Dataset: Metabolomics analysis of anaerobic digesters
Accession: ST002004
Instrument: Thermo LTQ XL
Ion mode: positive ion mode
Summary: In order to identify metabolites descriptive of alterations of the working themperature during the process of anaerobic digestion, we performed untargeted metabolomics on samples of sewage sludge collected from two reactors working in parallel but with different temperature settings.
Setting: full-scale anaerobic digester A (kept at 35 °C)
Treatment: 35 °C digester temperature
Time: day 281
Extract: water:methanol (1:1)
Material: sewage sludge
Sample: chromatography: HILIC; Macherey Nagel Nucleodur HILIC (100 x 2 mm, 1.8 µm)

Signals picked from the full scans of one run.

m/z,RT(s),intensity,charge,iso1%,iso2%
368.752,477,2.4e4,2,67,-
358.287,477,1.6e4,-,-,-
77.071,477,8.9e3,-,-,-
401.261,478,8.0e4,2,41,-
263.142,478,3.6e4,-,-,-
160.108,478,2.8e4,-,-,-
784.491,478,1.6e4,-,-,-
300.289,478,1.1e4,-,-,-
397.711,478,9.7e3,-,-,-
398.002,478,8.4e3,-,-,-
64.015,479,2.2e5,-,-,-
392.748,479,1.5e4,-,-,-
325.072,479,1.5e4,-,-,-
329.152,479,1.4e4,-,-,-
463.302,479,1.2e4,-,-,-
361.183,479,1.1e4,-,-,-
380.300,481,2.3e4,-,-,-
390.764,481,2.3e4,2,68,-
199.180,481,1.4e4,-,-,-
59.061,481,1.1e4,-,-,-
95.060,482,1.1e4,-,-,-
267.170,483,1.6e4,-,-,-
414.760,483,1.1e4,-,-,-
405.209,483,9.8e3,-,-,-
304.248,483,8.4e3,-,-,-
180.138,484,6.3e4,-,-,-
176.139,484,3.0e4,-,-,-
120.966,484,1.2e4,-,-,-
326.066,484,1.1e4,-,-,-
402.313,484,3.6e4,2,36,-
433.739,484,2.9e4,-,-,-
334.273,484,1.4e4,-,-,-
475.325,484,1.1e4,-,-,-
425.752,484,1.1e4,-,-,-
171.068,484,9.1e3,-,-,-
189.032,484,8.1e3,-,-,-
472.316,485,1.1e5,2,54,-
412.778,485,2.3e4,2,48,-
483.311,485,1.1e4,-,-,-
111.091,485,8.9e3,-,-,-
444.205,485,8.3e3,-,-,-
245.186,486,3.4e5,1,9,-
423.274,486,7.7e4,2,35,-
453.343,486,7.2e4,2,69,-
267.133,486,1.8e4,-,-,-
464.333,486,1.7e4,2,52,-
366.202,486,1.2e4,-,-,-
404.791,486,1.0e4,-,-,-
138.091,487,1.3e5,-,-,-
121.064,487,3.8e4,-,-,-
434.241,487,1.8e4,-,-,-
424.278,487,8.1e3,-,-,-
164.099,488,9.8e3,-,-,-
166.114,488,8.7e3,-,-,-
435.293,489,2.2e4,-,-,-
419.724,489,1.2e4,-,-,-
424.326,490,2.4e4,2,42,-
434.791,490,2.3e4,-,-,-
109.076,490,2.0e4,-,-,-
295.165,490,1.9e4,-,-,-
400.254,490,1.5e4,-,-,-
100.112,490,1.3e4,-,-,-
268.103,491,2.2e4,-,-,-
309.180,491,2.0e4,-,-,-
263.178,491,8.2e3,-,-,-
60.044,492,3.7e5,-,-,-
288.117,492,1.7e4,-,-,-
325.072,492,1.4e4,-,-,-
281.149,492,1.0e4,-,-,-
69.044,492,8.8e3,-,-,-
455.751,493,2.7e4,2,38,-
446.339,493,2.5e4,-,-,-
177.102,493,1.8e4,-,-,-
456.804,493,1.7e4,2,71,-
445.288,493,6.0e4,2,41,-
446.841,493,2.5e4,-,-,-
212.086,493,1.3e4,-,-,-
350.068,494,5.7e4,-,-,-
316.223,494,2.3e4,-,-,-
333.042,495,1.0e5,-,-,-
74.096,495,8.4e4,-,-,-
118.086,495,7.1e4,-,-,-
409.259,495,3.1e4,2,40,-
178.125,495,1.9e4,-,-,-
109.076,495,1.9e4,-,-,-
478.266,495,1.5e4,-,-,-
249.126,495,1.2e4,-,-,-
64.015,496,2.3e5,-,-,-
202.180,496,4.9e4,-,-,-
237.123,496,3.2e4,-,-,-
504.380,496,1.0e4,-,-,-
176.139,497,5.9e4,-,-,-
431.272,497,3.1e4,-,-,-
468.352,497,2.4e4,2,52,-
114.091,497,2.1e4,-,-,-
178.122,497,2.1e4,-,-,-
164.101,497,2.0e4,-,-,-
406.202,497,1.6e4,-,-,-
102.074,497,1.4e4,-,-,-
441.306,497,1.1e4,-,-,-
286.128,497,8.6e3,-,-,-
165.113,498,3.6e5,-,-,-
330.238,498,2.2e4,-,-,-
478.817,498,2.0e4,-,-,-
268.099,498,1.5e4,-,-,-
467.300,499,5.3e4,2,44,-
477.765,499,2.4e4,-,-,-
170.128,499,2.1e4,-,-,-
346.233,499,1.4e4,-,-,-
242.087,499,1.2e4,-,-,-
335.037,499,8.6e3,-,-,-
267.172,499,8.1e3,-,-,-
165.109,500,2.3e5,1,5,-
286.106,500,2.3e4,-,-,-
490.364,500,1.8e4,2,63,-
325.072,500,1.7e4,-,-,-
441.736,500,1.5e4,-,-,-
422.267,500,1.4e4,-,-,-
453.786,500,1.1e4,-,-,-
359.734,500,1.0e4,-,-,-
247.209,500,9.3e3,-,-,-
286.099,500,8.8e3,-,-,-
60.044,501,3.2e5,-,-,-
489.815,501,2.8e4,-,-,-
146.099,501,1.1e4,-,-,-
423.776,501,1.0e4,-,-,-
212.087,502,1.6e4,-,-,-
449.216,502,1.0e4,-,-,-
431.774,502,9.8e3,-,-,-
492.842,502,9.2e3,-,-,-
350.207,502,8.7e3,-,-,-
345.170,502,8.6e3,-,-,-
453.285,502,3.0e4,-,-,-
200.139,502,1.2e4,-,-,-
488.230,502,1.0e4,-,-,-
334.045,502,1.0e4,-,-,-
510.243,502,9.6e3,-,-,-
370.998,503,1.9e4,-,-,-
500.830,503,1.8e4,2,49,-
326.068,503,1.3e4,-,-,-
330.263,504,1.4e4,-,-,-
146.093,504,1.1e4,-,-,-
489.313,505,5.8e4,-,-,-
205.097,505,2.9e4,-,-,-
512.378,505,2.1e4,-,-,-
463.749,505,1.4e4,-,-,-
444.280,505,1.4e4,-,-,-
188.070,505,8.8e3,-,-,-
231.170,506,2.7e5,1,7,-
64.015,506,2.4e5,-,-,-
522.842,506,2.6e4,-,-,-
164.103,506,2.0e4,-,-,-
126.127,506,1.3e4,-,-,-
499.778,508,2.4e4,2,44,-
114.893,508,8.7e3,-,-,-
253.085,509,1.3e4,-,-,-
326.067,510,1.8e4,-,-,-
306.263,510,1.4e4,-,-,-
490.317,510,1.1e4,-,-,-
165.109,511,1.8e5,1,5,-
511.326,511,4.0e4,2,61,-
521.791,511,2.8e4,2,33,-
81.987,511,1.9e4,-,-,-
104.992,511,1.4e4,-,-,-
466.293,511,1.4e4,-,-,-
534.391,511,1.2e4,-,-,-
166.086,511,3.8e5,1,5,-
60.044,511,3.4e5,-,-,-
64.015,511,2.9e5,-,-,-
120.080,511,1.2e4,-,-,-
314.280,511,1.1e4,-,-,-
229.154,511,1.0e4,-,-,-
532.256,511,8.4e3,-,-,-
475.298,512,2.7e4,2,61,-
286.108,512,2.2e4,-,-,-
485.762,512,1.6e4,2,54,-
281.149,512,9.2e3,-,-,-
267.172,512,8.4e3,-,-,-
235.074,513,4.7e4,-,-,-
325.073,513,2.0e4,-,-,-
163.968,513,1.9e4,-,-,-
178.125,513,1.8e4,-,-,-
544.856,513,1.4e4,-,-,-
522.292,513,1.3e4,-,-,-
146.980,513,8.1e3,-,-,-
204.141,514,1.4e4,-,-,-
556.404,514,8.7e3,-,-,-
243.287,514,7.9e3,-,-,-
497.310,515,2.9e4,2,38,-
164.119,515,1.6e4,-,-,-
488.306,515,1.1e4,-,-,-
164.113,516,4.1e4,-,-,-
286.120,516,2.5e4,-,-,-
508.277,516,1.6e4,-,-,-
544.305,516,1.1e4,-,-,-
81.044,516,1.0e4,-,-,-
348.289,517,2.3e4,-,-,-
150.094,517,8.8e3,-,-,-
523.302,517,8.2e3,-,-,-
533.339,518,4.5e4,2,49,-
